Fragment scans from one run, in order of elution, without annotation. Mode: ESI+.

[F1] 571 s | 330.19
{135.128, 4}
{148.104, 15}
{176.118, 3}
{180.979, 3}
{184.109, 3}
{191.060, 3}
{193.126, 3}
{196.936, 5}
{200.058, 3}
{201.058, 5}
{205.035, 23}
{206.166, 100}
{217.232, 5}
{218.861, 3}
{224.056, 8}
{231.973, 4}
{237.227, 3}
{261.136, 11}
{268.314, 9}
{271.119, 3}
{283.261, 6}
{286.068, 6}
{286.988, 4}
{289.216, 3}
{297.247, 6}
{298.113, 3}
{299.926, 11}
{311.127, 4}

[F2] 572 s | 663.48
{243.136, 19}
{292.200, 6}
{305.175, 6}
{370.221, 42}
{381.299, 6}
{413.145, 100}
{430.228, 12}
{516.134, 6}
{537.147, 13}
{538.330, 16}
{549.830, 5}
{551.289, 19}
{559.293, 23}
{571.984, 6}
{573.148, 8}
{591.273, 37}
{592.214, 6}
{593.905, 5}
{602.659, 5}
{603.329, 11}
{604.234, 5}
{607.361, 46}
{616.076, 5}
{617.227, 20}
{630.363, 6}
{635.253, 91}
{636.290, 19}
{644.933, 5}

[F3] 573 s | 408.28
{126.040, 23}
{257.021, 51}
{260.078, 33}
{271.879, 35}
{272.989, 100}
{282.151, 26}
{295.179, 20}
{311.134, 28}
{319.096, 23}
{333.156, 45}
{334.222, 20}
{339.168, 18}
{340.189, 32}
{345.823, 18}
{346.932, 29}
{348.010, 74}
{349.232, 61}
{362.179, 85}
{363.209, 37}
{364.172, 39}
{365.305, 40}
{375.286, 76}
{376.181, 25}
{377.120, 16}
{379.464, 17}
{389.226, 72}
{390.062, 94}
{391.221, 65}

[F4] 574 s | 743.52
{438.271, 5}
{487.317, 5}
{586.713, 6}
{590.063, 5}
{606.771, 4}
{618.201, 4}
{655.630, 5}
{656.901, 5}
{659.983, 5}
{668.451, 5}
{669.245, 10}
{671.447, 4}
{674.112, 7}
{674.892, 6}
{681.630, 6}
{682.931, 6}
{683.636, 45}
{684.521, 10}
{697.224, 7}
{699.396, 14}
{700.747, 4}
{708.614, 6}
{710.361, 6}
{715.204, 100}
{716.355, 11}
{724.453, 8}
{725.467, 11}
{733.561, 5}

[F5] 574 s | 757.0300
{274.007, 3}
{405.428, 3}
{494.437, 3}
{552.907, 4}
{572.575, 5}
{573.556, 16}
{613.766, 7}
{615.332, 4}
{629.217, 3}
{631.542, 3}
{633.470, 3}
{672.871, 4}
{677.562, 5}
{679.898, 5}
{683.761, 4}
{684.910, 3}
{695.267, 11}
{696.525, 30}
{697.440, 100}
{698.485, 59}
{711.398, 10}
{712.765, 8}
{723.518, 3}
{728.114, 8}
{728.750, 4}
{737.634, 10}
{738.789, 3}
{739.728, 4}

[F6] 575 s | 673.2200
{264.087, 3}
{265.193, 2}
{305.164, 16}
{306.172, 10}
{389.211, 85}
{390.173, 100}
{391.254, 4}
{613.343, 11}
{614.380, 4}

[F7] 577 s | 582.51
{205.035, 5}
{217.185, 14}
{218.160, 9}
{261.115, 100}
{262.212, 80}
{263.253, 6}
{330.019, 29}
{331.074, 51}
{342.110, 39}
{343.136, 54}
{344.202, 5}
{391.198, 8}
{452.197, 14}
{455.118, 10}
{456.219, 63}
{457.223, 12}
{470.259, 6}
{491.212, 6}
{513.997, 9}
{522.098, 6}
{523.086, 10}
{535.188, 74}
{536.232, 11}
{538.412, 7}
{553.201, 41}
{554.343, 6}
{563.200, 7}
{564.212, 11}

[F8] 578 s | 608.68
{301.276, 32}
{329.198, 68}
{358.099, 35}
{370.283, 35}
{449.821, 18}
{461.381, 25}
{463.663, 22}
{480.071, 19}
{482.175, 19}
{483.184, 33}
{495.368, 22}
{496.184, 19}
{507.156, 19}
{533.297, 26}
{539.942, 30}
{547.108, 26}
{548.196, 28}
{549.264, 32}
{551.166, 28}
{562.187, 100}
{563.153, 20}
{564.288, 19}
{572.003, 18}
{575.350, 42}
{576.282, 21}
{580.312, 55}
{589.457, 38}
{590.239, 39}

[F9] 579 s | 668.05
{305.169, 16}
{309.310, 12}
{375.107, 12}
{385.310, 69}
{389.155, 21}
{510.121, 14}
{541.405, 16}
{542.277, 35}
{543.168, 30}
{544.273, 27}
{565.430, 25}
{569.174, 15}
{593.170, 16}
{595.305, 25}
{606.497, 11}
{607.400, 21}
{609.400, 19}
{622.199, 14}
{623.189, 18}
{624.377, 12}
{634.500, 18}
{635.465, 29}
{636.564, 11}
{639.055, 23}
{641.338, 100}
{648.281, 12}
{649.200, 37}
{650.528, 28}

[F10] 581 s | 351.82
{123.141, 10}
{153.041, 11}
{194.949, 16}
{213.257, 12}
{214.015, 17}
{215.991, 12}
{220.010, 12}
{223.021, 96}
{234.166, 34}
{236.102, 12}
{236.940, 11}
{247.018, 11}
{254.046, 16}
{257.124, 13}
{261.215, 14}
{262.124, 18}
{273.200, 9}
{275.153, 9}
{276.099, 22}
{289.250, 24}
{291.105, 10}
{294.935, 11}
{307.218, 16}
{319.254, 100}
{323.180, 30}
{333.138, 35}
{334.285, 35}
{339.924, 12}

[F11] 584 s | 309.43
{137.057, 64}
{138.130, 8}
{155.154, 4}
{183.209, 7}
{189.960, 3}
{208.138, 6}
{213.055, 3}
{217.031, 3}
{221.193, 7}
{233.014, 2}
{234.163, 10}
{236.148, 24}
{237.221, 2}
{251.094, 3}
{252.074, 3}
{262.097, 100}
{263.201, 8}
{267.328, 3}
{277.272, 4}
{278.985, 3}
{280.139, 99}
{281.095, 9}
{290.251, 7}
{291.329, 7}

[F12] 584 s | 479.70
{185.994, 14}
{208.002, 13}
{329.311, 25}
{333.033, 100}
{334.084, 13}
{343.223, 12}
{351.180, 12}
{352.002, 13}
{353.044, 14}
{354.146, 28}
{367.096, 13}
{375.305, 21}
{403.340, 11}
{404.307, 22}
{405.232, 21}
{406.126, 11}
{407.150, 10}
{411.025, 14}
{418.413, 12}
{419.184, 70}
{421.228, 20}
{435.124, 11}
{447.368, 31}
{450.262, 24}
{451.245, 18}
{452.148, 13}
{461.236, 35}
{462.271, 22}

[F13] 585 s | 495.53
{347.057, 49}
{348.009, 100}
{349.004, 62}
{359.238, 39}
{367.113, 19}
{368.269, 29}
{369.089, 30}
{370.086, 79}
{381.943, 28}
{383.145, 26}
{427.176, 26}
{435.074, 74}
{436.055, 21}
{437.167, 39}
{439.236, 48}
{448.201, 53}
{449.265, 29}
{451.155, 17}
{452.003, 23}
{462.339, 25}
{463.290, 47}
{467.189, 100}
{476.478, 20}
{477.180, 54}
{478.145, 29}
{480.226, 17}
{481.243, 45}
{482.305, 63}

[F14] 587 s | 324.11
{149.139, 18}
{170.009, 49}
{176.164, 29}
{177.133, 30}
{201.992, 79}
{205.185, 5}
{207.927, 37}
{209.094, 35}
{235.231, 89}
{239.270, 7}
{251.035, 9}
{255.062, 80}
{255.838, 21}
{263.310, 18}
{265.228, 34}
{274.046, 56}
{277.104, 100}
{291.199, 87}
{296.263, 8}
{305.259, 59}
{306.262, 46}

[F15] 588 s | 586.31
{307.072, 22}
{348.212, 35}
{415.147, 23}
{430.090, 29}
{453.444, 21}
{457.206, 24}
{458.455, 74}
{459.942, 67}
{461.293, 53}
{470.310, 21}
{480.913, 33}
{499.358, 23}
{500.985, 23}
{525.382, 58}
{526.158, 28}
{527.277, 100}
{528.194, 20}
{541.324, 24}
{543.272, 31}
{553.176, 27}
{554.332, 43}
{555.274, 45}
{557.289, 69}
{558.385, 77}
{559.299, 19}
{567.385, 53}
{568.321, 39}
{569.646, 34}

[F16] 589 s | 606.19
{308.254, 33}
{337.015, 32}
{387.321, 28}
{437.301, 29}
{448.192, 33}
{458.345, 72}
{459.173, 68}
{480.172, 32}
{493.168, 67}
{494.182, 31}
{530.337, 39}
{531.178, 100}
{532.141, 32}
{533.179, 47}
{538.191, 35}
{545.142, 68}
{546.059, 71}
{546.843, 45}
{547.493, 36}
{560.048, 29}
{561.316, 43}
{562.225, 30}
{573.457, 44}
{577.237, 63}
{578.198, 40}
{587.329, 94}
{588.211, 49}
{589.059, 47}

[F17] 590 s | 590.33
{305.200, 29}
{306.212, 30}
{307.224, 36}
{308.240, 100}
{311.012, 10}
{421.388, 9}
{442.171, 10}
{443.375, 16}
{444.247, 9}
{451.002, 15}
{464.069, 23}
{465.122, 27}
{479.121, 9}
{501.493, 10}
{503.386, 18}
{522.055, 11}
{529.033, 11}
{529.986, 15}
{531.227, 35}
{532.231, 11}
{544.041, 7}
{545.110, 18}
{546.324, 12}
{557.383, 14}
{558.331, 8}
{571.292, 28}
{572.314, 36}
{573.221, 12}

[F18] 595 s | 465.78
{305.155, 91}
{316.944, 22}
{318.660, 42}
{330.344, 27}
{349.337, 21}
{354.054, 37}
{355.371, 49}
{369.158, 26}
{375.830, 30}
{378.095, 61}
{381.043, 35}
{392.480, 37}
{393.192, 79}
{398.272, 33}
{405.138, 32}
{406.136, 76}
{407.291, 34}
{408.190, 33}
{421.362, 22}
{422.301, 21}
{433.106, 100}
{434.329, 51}
{435.273, 72}
{437.978, 21}
{439.363, 27}
{442.320, 22}
{448.671, 69}
{452.145, 35}

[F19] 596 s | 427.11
{182.208, 3}
{264.096, 3}
{294.071, 3}
{299.188, 6}
{311.295, 7}
{315.072, 5}
{317.109, 4}
{335.163, 7}
{344.052, 4}
{346.133, 5}
{349.301, 11}
{353.160, 7}
{359.183, 3}
{362.983, 19}
{364.794, 5}
{366.156, 5}
{372.442, 4}
{377.192, 15}
{378.033, 8}
{379.112, 16}
{381.157, 12}
{382.061, 5}
{390.215, 4}
{394.187, 6}
{400.100, 4}
{405.337, 4}
{409.193, 100}
{411.728, 3}

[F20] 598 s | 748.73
{261.020, 28}
{386.107, 100}
{430.299, 28}
{463.304, 49}
{465.529, 19}
{511.026, 31}
{555.366, 29}
{601.134, 33}
{602.338, 99}
{621.264, 30}
{623.629, 79}
{624.380, 100}
{625.535, 27}
{636.734, 20}
{650.937, 53}
{665.976, 18}
{689.334, 31}
{690.229, 19}
{691.364, 21}
{703.288, 44}
{703.990, 27}
{704.835, 46}
{705.561, 56}
{706.399, 22}
{715.188, 29}
{716.388, 31}
{717.445, 51}
{731.042, 42}

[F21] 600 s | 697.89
{389.231, 51}
{413.281, 15}
{414.247, 40}
{550.405, 23}
{551.263, 23}
{552.111, 14}
{555.301, 14}
{571.140, 37}
{572.146, 25}
{592.164, 22}
{609.457, 20}
{623.286, 20}
{624.205, 23}
{625.301, 16}
{636.241, 17}
{637.334, 60}
{638.393, 36}
{639.350, 23}
{653.288, 21}
{654.425, 14}
{660.889, 21}
{665.234, 24}
{668.248, 100}
{669.255, 66}
{670.309, 17}
{678.283, 18}
{679.300, 31}
{680.209, 21}

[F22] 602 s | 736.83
{431.200, 34}
{459.243, 28}
{479.445, 43}
{544.907, 29}
{573.386, 39}
{588.934, 46}
{590.037, 100}
{591.086, 25}
{592.812, 28}
{609.172, 31}
{611.392, 36}
{612.538, 28}
{621.895, 28}
{623.093, 25}
{625.401, 33}
{639.203, 34}
{651.916, 28}
{661.012, 25}
{662.743, 28}
{668.415, 35}
{676.347, 38}
{677.400, 78}
{692.939, 36}
{693.771, 28}
{694.573, 26}
{705.339, 51}
{718.775, 39}
{720.040, 41}

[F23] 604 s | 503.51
{355.176, 48}
{356.059, 100}
{357.205, 19}
{361.225, 36}
{362.154, 17}
{371.014, 15}
{375.187, 17}
{376.074, 24}
{377.081, 60}
{391.196, 18}
{405.112, 26}
{429.350, 15}
{430.108, 13}
{435.085, 27}
{441.294, 30}
{444.280, 20}
{445.327, 48}
{457.217, 23}
{458.230, 17}
{459.176, 58}
{460.195, 19}
{470.110, 20}
{471.361, 16}
{474.264, 32}
{475.338, 16}
{484.200, 26}
{485.305, 68}
{486.421, 18}

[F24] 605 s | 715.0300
{437.265, 19}
{551.227, 17}
{552.161, 16}
{567.220, 18}
{568.172, 23}
{572.161, 18}
{573.417, 20}
{585.971, 17}
{589.147, 18}
{602.357, 22}
{626.520, 16}
{629.941, 19}
{641.417, 18}
{645.908, 21}
{653.417, 33}
{654.442, 43}
{655.411, 100}
{657.343, 16}
{669.119, 19}
{670.416, 51}
{671.401, 39}
{681.518, 19}
{682.487, 26}
{685.312, 27}
{695.211, 21}
{695.892, 17}
{696.614, 23}
{697.520, 19}

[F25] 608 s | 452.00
{169.954, 8}
{377.163, 26}
{378.142, 3}
{391.226, 3}
{405.154, 15}
{408.262, 3}
{419.144, 100}
{420.185, 8}

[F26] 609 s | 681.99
{305.155, 4}
{370.183, 3}
{386.297, 2}
{430.276, 7}
{555.195, 3}
{576.313, 10}
{577.307, 3}
{590.288, 2}
{608.330, 4}
{624.195, 5}
{652.304, 100}
{653.273, 36}
{654.249, 6}

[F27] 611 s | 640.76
{277.009, 53}
{332.929, 8}
{357.242, 21}
{389.137, 47}
{390.022, 78}
{402.072, 48}
{446.238, 17}
{493.193, 9}
{511.187, 6}
{512.320, 7}
{514.379, 31}
{515.101, 100}
{555.236, 7}
{558.317, 10}
{565.176, 10}
{569.415, 7}
{572.135, 7}
{581.260, 11}
{583.346, 6}
{594.224, 10}
{595.337, 18}
{597.322, 7}
{607.336, 9}
{608.301, 20}
{611.303, 31}
{612.342, 12}
{613.304, 7}
{622.278, 11}

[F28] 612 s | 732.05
{412.335, 26}
{541.913, 50}
{563.446, 39}
{568.307, 32}
{582.557, 27}
{584.186, 29}
{585.223, 35}
{586.074, 38}
{604.947, 40}
{605.845, 35}
{619.127, 32}
{642.607, 45}
{649.276, 29}
{656.335, 43}
{658.324, 29}
{670.897, 59}
{671.574, 99}
{672.583, 53}
{673.367, 72}
{687.847, 36}
{689.081, 52}
{698.785, 48}
{699.963, 27}
{702.360, 65}
{712.845, 100}
{713.542, 31}
{716.040, 39}
{730.438, 68}

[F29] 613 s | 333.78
{136.069, 14}
{148.009, 3}
{164.983, 3}
{180.110, 2}
{185.978, 10}
{186.987, 6}
{208.133, 17}
{240.264, 30}
{244.136, 2}
{261.083, 100}
{262.117, 3}
{272.098, 8}
{287.256, 7}
{288.171, 4}
{289.132, 3}
{290.223, 10}
{301.298, 3}
{305.214, 17}
{306.107, 3}
{315.033, 4}
{316.031, 4}
{317.097, 3}

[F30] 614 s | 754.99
{401.127, 5}
{477.413, 5}
{485.316, 8}
{499.420, 7}
{558.162, 7}
{570.687, 5}
{571.556, 17}
{572.574, 16}
{591.252, 5}
{606.122, 5}
{629.357, 5}
{630.024, 7}
{639.632, 8}
{668.969, 6}
{670.963, 8}
{681.362, 7}
{686.798, 5}
{689.566, 6}
{694.371, 47}
{695.462, 100}
{696.510, 29}
{707.920, 6}
{708.909, 5}
{710.107, 13}
{710.873, 5}
{721.366, 7}
{722.426, 23}
{738.140, 5}

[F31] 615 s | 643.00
{276.845, 32}
{278.042, 27}
{335.294, 56}
{361.295, 56}
{391.046, 45}
{392.136, 49}
{403.144, 28}
{404.097, 46}
{495.161, 37}
{515.001, 41}
{516.143, 59}
{517.071, 100}
{530.219, 30}
{559.476, 32}
{568.214, 33}
{569.308, 38}
{582.691, 33}
{583.302, 61}
{584.243, 44}
{585.381, 37}
{595.603, 29}
{599.249, 26}
{609.434, 63}
{610.282, 31}
{611.368, 42}
{623.401, 36}
{624.359, 45}
{625.366, 39}

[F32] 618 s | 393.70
{125.997, 19}
{142.920, 22}
{201.922, 44}
{202.966, 21}
{246.052, 18}
{256.982, 90}
{257.915, 15}
{266.099, 13}
{268.164, 16}
{269.066, 21}
{281.152, 29}
{282.343, 17}
{291.351, 34}
{297.044, 18}
{302.123, 34}
{325.203, 14}
{331.970, 17}
{333.196, 14}
{334.114, 31}
{335.296, 100}
{336.289, 39}
{348.397, 18}
{349.190, 32}
{350.421, 12}
{361.177, 25}
{374.687, 23}
{375.447, 20}
{376.119, 24}

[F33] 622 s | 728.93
{305.197, 7}
{308.244, 6}
{370.264, 3}
{373.219, 10}
{387.226, 4}
{430.319, 9}
{433.211, 8}
{477.237, 7}
{509.236, 9}
{555.299, 9}
{556.268, 4}
{563.272, 6}
{602.279, 6}
{607.249, 7}
{609.269, 9}
{610.256, 4}
{623.269, 27}
{624.228, 10}
{637.313, 4}
{653.177, 42}
{654.255, 15}
{655.251, 16}
{656.328, 4}
{668.530, 7}
{669.459, 5}
{699.286, 100}
{700.258, 43}
{701.309, 3}

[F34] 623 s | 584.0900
{261.202, 17}
{316.124, 28}
{345.132, 70}
{386.205, 27}
{400.184, 15}
{436.036, 26}
{437.014, 100}
{438.275, 20}
{447.870, 16}
{455.154, 15}
{458.123, 25}
{468.159, 15}
{470.968, 18}
{499.036, 18}
{509.325, 15}
{510.092, 20}
{511.237, 27}
{516.004, 18}
{523.236, 22}
{524.156, 30}
{525.013, 17}
{525.917, 17}
{537.146, 19}
{539.097, 22}
{551.379, 24}
{555.028, 19}
{565.022, 34}
{566.083, 21}

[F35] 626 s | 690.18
{407.179, 17}
{408.166, 14}
{505.313, 15}
{542.111, 17}
{543.041, 25}
{543.994, 18}
{550.024, 14}
{561.930, 15}
{564.078, 54}
{565.214, 41}
{576.199, 15}
{599.969, 15}
{604.802, 28}
{605.991, 22}
{614.939, 14}
{620.971, 29}
{622.044, 17}
{629.302, 100}
{630.365, 32}
{631.323, 72}
{643.156, 22}
{644.062, 16}
{645.148, 14}
{647.191, 15}
{657.351, 24}
{658.308, 21}
{671.283, 23}
{672.156, 21}

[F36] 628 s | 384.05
{187.041, 15}
{192.008, 37}
{207.996, 18}
{209.984, 11}
{216.131, 20}
{227.056, 10}
{230.144, 20}
{234.088, 11}
{254.156, 12}
{255.063, 23}
{258.160, 16}
{260.009, 22}
{272.938, 22}
{283.190, 21}
{287.349, 22}
{315.159, 31}
{321.283, 22}
{322.986, 48}
{324.262, 23}
{325.176, 23}
{327.150, 34}
{332.041, 15}
{338.410, 15}
{341.312, 12}
{348.938, 31}
{365.246, 41}
{366.131, 100}
{367.200, 15}

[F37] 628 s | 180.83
{100.879, 100}
{102.015, 30}
{102.928, 27}
{113.048, 10}
{123.109, 16}
{137.910, 4}
{147.949, 15}
{149.181, 3}
{152.122, 3}
{163.114, 8}

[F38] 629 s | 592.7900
{342.141, 20}
{354.033, 12}
{355.102, 3}
{405.107, 4}
{430.144, 4}
{445.058, 4}
{446.164, 6}
{457.010, 5}
{467.219, 9}
{480.084, 4}
{503.809, 4}
{507.990, 5}
{517.405, 5}
{518.227, 68}
{519.103, 9}
{524.026, 7}
{532.159, 6}
{533.113, 7}
{546.172, 40}
{547.379, 14}
{548.462, 5}
{549.312, 4}
{560.146, 100}
{561.325, 12}
{564.491, 4}
{573.451, 3}
{574.284, 6}
{575.355, 3}

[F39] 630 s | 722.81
{277.098, 16}
{358.025, 79}
{359.051, 10}
{402.183, 22}
{403.095, 4}
{451.370, 4}
{471.006, 15}
{483.310, 23}
{484.220, 5}
{574.231, 4}
{575.853, 5}
{577.042, 4}
{596.110, 100}
{597.262, 22}
{598.210, 5}
{608.187, 6}
{609.342, 4}
{659.035, 8}
{661.245, 4}
{662.402, 6}
{663.541, 6}
{675.251, 8}
{676.308, 7}
{679.586, 4}
{689.544, 10}
{690.594, 4}
{703.460, 4}
{705.190, 8}

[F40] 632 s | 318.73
{120.066, 5}
{126.944, 10}
{142.119, 7}
{145.136, 5}
{146.998, 8}
{151.102, 4}
{162.122, 3}
{165.075, 6}
{167.007, 9}
{170.063, 26}
{200.102, 12}
{217.178, 26}
{219.046, 14}
{220.967, 2}
{223.054, 4}
{245.106, 100}
{248.162, 2}
{251.123, 4}
{260.049, 4}
{261.130, 4}
{273.145, 3}
{274.101, 22}
{286.079, 4}
{288.102, 39}
{291.067, 15}
{292.114, 19}
{300.294, 6}
{302.282, 9}

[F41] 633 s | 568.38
{302.179, 31}
{324.148, 17}
{376.078, 29}
{378.034, 58}
{391.194, 23}
{393.019, 18}
{404.053, 20}
{405.314, 23}
{409.157, 21}
{431.099, 25}
{437.091, 24}
{445.791, 33}
{464.315, 22}
{465.241, 100}
{466.020, 23}
{471.165, 22}
{477.543, 37}
{494.819, 38}
{507.274, 58}
{509.339, 48}
{518.381, 26}
{525.338, 31}
{535.349, 18}
{536.186, 19}
{539.125, 34}
{541.284, 18}
{549.484, 83}
{551.075, 51}

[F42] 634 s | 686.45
{403.298, 12}
{435.253, 13}
{437.301, 19}
{538.129, 45}
{539.177, 30}
{540.008, 24}
{545.504, 17}
{559.342, 17}
{560.150, 35}
{561.068, 16}
{613.186, 19}
{617.161, 21}
{625.468, 14}
{626.339, 32}
{627.322, 100}
{639.246, 15}
{640.328, 18}
{641.129, 13}
{642.284, 15}
{643.394, 29}
{653.501, 14}
{655.243, 25}
{657.260, 48}
{658.244, 23}
{659.216, 24}
{667.007, 16}
{667.723, 16}
{668.535, 14}

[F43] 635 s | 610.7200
{441.291, 46}
{447.249, 31}
{463.245, 100}
{464.195, 29}
{484.350, 46}
{485.243, 57}
{497.277, 26}
{511.977, 38}
{524.850, 32}
{535.073, 46}
{536.124, 38}
{537.143, 33}
{546.800, 30}
{548.567, 29}
{549.389, 51}
{550.297, 34}
{551.224, 52}
{552.093, 46}
{563.235, 57}
{564.179, 58}
{565.276, 28}
{566.282, 51}
{567.697, 35}
{577.415, 84}
{578.398, 47}
{583.012, 46}
{591.666, 55}
{592.427, 35}

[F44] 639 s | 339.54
{108.950, 5}
{154.987, 4}
{170.215, 5}
{171.944, 4}
{191.948, 44}
{198.137, 5}
{202.009, 5}
{203.899, 8}
{208.055, 6}
{213.057, 5}
{213.994, 16}
{227.742, 5}
{237.255, 10}
{251.213, 6}
{271.003, 18}
{277.078, 4}
{279.186, 5}
{280.082, 10}
{281.000, 9}
{282.180, 4}
{293.084, 6}
{295.235, 6}
{303.258, 7}
{307.294, 16}
{310.066, 10}
{320.996, 36}
{321.933, 100}
{322.988, 7}

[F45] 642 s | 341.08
{186.012, 66}
{186.846, 25}
{190.997, 50}
{192.007, 32}
{192.946, 100}
{194.044, 84}
{201.973, 26}
{202.900, 25}
{204.024, 22}
{207.996, 24}
{214.133, 34}
{214.995, 46}
{229.026, 84}
{230.009, 29}
{254.120, 30}
{271.969, 84}
{273.048, 40}
{279.146, 36}
{281.120, 53}
{282.146, 46}
{296.141, 47}
{297.204, 24}
{308.236, 24}
{309.284, 36}
{311.144, 40}
{322.215, 92}
{323.213, 82}
{324.229, 43}

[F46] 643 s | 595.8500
{220.992, 2}
{233.134, 3}
{277.106, 100}
{310.316, 2}
{317.092, 2}
{345.997, 44}
{358.215, 28}
{448.095, 3}
{459.022, 3}
{471.126, 24}
{483.283, 3}
{504.993, 2}
{510.960, 5}
{527.000, 4}
{535.766, 5}
{537.162, 3}
{549.456, 4}
{550.290, 27}
{563.373, 8}
{564.541, 3}
{576.922, 4}
{578.173, 2}

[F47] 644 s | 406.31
{124.112, 25}
{134.106, 24}
{181.005, 23}
{214.023, 24}
{252.127, 26}
{258.092, 31}
{267.168, 21}
{277.188, 37}
{280.044, 100}
{281.280, 23}
{294.994, 45}
{301.011, 21}
{309.304, 55}
{338.168, 31}
{339.122, 46}
{345.319, 50}
{345.983, 25}
{347.216, 61}
{349.330, 93}
{360.141, 24}
{361.045, 46}
{363.152, 37}
{364.425, 26}
{374.214, 34}
{387.143, 71}
{388.737, 54}
{389.408, 56}
{392.101, 60}

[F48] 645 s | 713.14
{405.135, 17}
{429.162, 8}
{430.161, 100}
{565.077, 5}
{566.107, 7}
{577.052, 5}
{586.068, 6}
{586.946, 7}
{623.017, 6}
{625.264, 8}
{627.513, 5}
{644.074, 9}
{645.137, 9}
{652.558, 6}
{653.436, 18}
{654.504, 6}
{666.037, 6}
{667.691, 6}
{669.383, 10}
{670.319, 5}
{679.514, 9}
{680.426, 7}
{681.411, 5}
{683.340, 5}
{685.548, 6}
{693.390, 6}
{694.603, 10}
{695.582, 6}

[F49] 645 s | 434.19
{150.040, 6}
{151.009, 8}
{195.099, 8}
{248.147, 4}
{261.128, 7}
{262.128, 15}
{298.102, 3}
{304.201, 4}
{308.106, 7}
{315.229, 8}
{320.987, 4}
{347.323, 3}
{359.153, 30}
{360.176, 4}
{361.123, 18}
{362.103, 3}
{375.346, 9}
{376.090, 5}
{377.354, 3}
{387.294, 15}
{388.268, 4}
{389.149, 4}
{390.890, 3}
{405.200, 100}
{406.305, 22}
{407.294, 4}
{415.358, 5}
{434.196, 6}

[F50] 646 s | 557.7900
{305.215, 3}
{306.240, 3}
{431.209, 4}
{451.350, 3}
{452.286, 11}
{453.276, 2}
{484.268, 6}
{498.292, 5}
{499.249, 3}
{500.269, 4}
{527.460, 14}
{528.216, 100}
{529.202, 23}
{530.214, 6}
{539.428, 2}

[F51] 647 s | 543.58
{374.080, 19}
{375.119, 7}
{394.972, 5}
{396.081, 8}
{397.138, 9}
{414.819, 7}
{417.097, 11}
{418.197, 5}
{419.252, 13}
{430.116, 6}
{431.125, 7}
{440.291, 14}
{453.095, 7}
{470.278, 34}
{472.232, 7}
{481.257, 7}
{481.959, 11}
{483.243, 15}
{484.131, 9}
{485.289, 7}
{497.062, 13}
{499.262, 7}
{514.297, 9}
{516.299, 100}
{517.375, 21}
{524.228, 10}
{525.199, 19}
{526.151, 7}

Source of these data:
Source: Mus musculus
MS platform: LTQ FT
Material: trunk tissue section
Data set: mouse embryo tissue section nanoDESI data dependent collection
